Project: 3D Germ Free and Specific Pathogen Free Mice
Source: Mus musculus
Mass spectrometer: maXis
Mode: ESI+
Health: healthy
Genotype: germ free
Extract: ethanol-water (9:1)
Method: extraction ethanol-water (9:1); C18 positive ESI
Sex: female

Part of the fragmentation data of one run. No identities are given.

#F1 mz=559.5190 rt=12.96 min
Product m/z:
559.5138 226.9527 216.9241 289.1070 158.9685 501.1483 557.3707 430.3004 375.1614 254.2879 557.4821 330.8395 427.8627 218.9275
Abundance:
9999 1861 1820 1444 1422 1276 1276 1255 1234 1213 1193 1171 1171 1150

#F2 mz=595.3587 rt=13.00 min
Product m/z:
537.3980 538.3942 310.3094 539.3899 115.0734 311.2867 338.7170 440.9290 80.9498 90.9782 132.9824 425.2058 235.0200 593.3062
Abundance:
9999 5615 2588 2422 1628 1587 1357 1357 1294 1273 1252 1232 1211 1211

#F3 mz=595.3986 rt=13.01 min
Product m/z:
537.4308 538.4334 310.3387 323.1947 539.4366 237.1412 329.2437 82.9533 312.3368 536.1473 277.2320 191.0142 459.5575 540.5614
Abundance:
9999 3960 1753 1250 1250 1169 1071 1039 1039 1023 958 909 909 876

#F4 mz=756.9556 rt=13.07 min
Product m/z:
87.0785 243.8210 594.6426 175.1969 184.1439 326.3340 261.2622 200.1879 537.5905 157.1727 647.6354 676.0884 587.6478 259.2547
Abundance:
9999 9276 9035 8912 8431 8190 8072 7949 7831 7467 6985 6868 6745 6504

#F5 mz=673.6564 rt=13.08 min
Product m/z:
537.6246 538.6331 540.6143 539.6313 203.2090 506.7627 670.2139 509.2140 365.4069 671.8434 226.9847 99.1276 257.2613 530.6755
Abundance:
9999 4411 1307 1189 885 832 832 819 779 766 700 660 648 648

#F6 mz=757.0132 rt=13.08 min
Product m/z:
184.1521 538.6299 537.6290 200.2061 245.0893 213.1763 99.1256 753.9920 241.9681 225.8837 575.7524 261.2952 211.1837 203.2118
Abundance:
9999 7328 7055 6161 5068 4726 4521 4245 4177 4108 4040 3972 3903 3835

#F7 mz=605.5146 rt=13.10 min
Product m/z:
537.5122 538.5177 603.5409 539.5154 537.2931 539.3140 145.0456 206.1744 164.9728 505.0694 58.0038 538.6362 143.0502 369.2778
Abundance:
9999 3115 1919 825 695 590 555 555 547 547 538 538 529 503

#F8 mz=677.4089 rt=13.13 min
Product m/z:
538.3973 537.3986 677.4123 539.3990 540.3739 675.4390 128.1420 539.0021 478.6644 373.1642 633.4127 607.3900 663.6682 445.3005
Abundance:
9999 9203 5786 5082 1446 1266 1103 1012 976 958 958 940 940 922

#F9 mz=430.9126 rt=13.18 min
Product m/z:
158.9637 226.9515 90.9773 184.8889 253.1332 371.1707 429.3201 91.9799 321.0539 201.0258 224.8608 385.1927 252.9593 429.2807
Abundance:
9999 7133 4643 1262 878 823 768 713 713 680 659 648 626 615

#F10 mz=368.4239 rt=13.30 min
Product m/z:
368.4219 324.3219 325.3232 205.8118 324.2394 243.1266 95.0874 271.1708 215.1057 327.2711 254.1396 244.1070 322.6949 253.8679
Abundance:
9999 3332 1993 1467 1388 1228 1084 1005 989 989 973 909 909 893
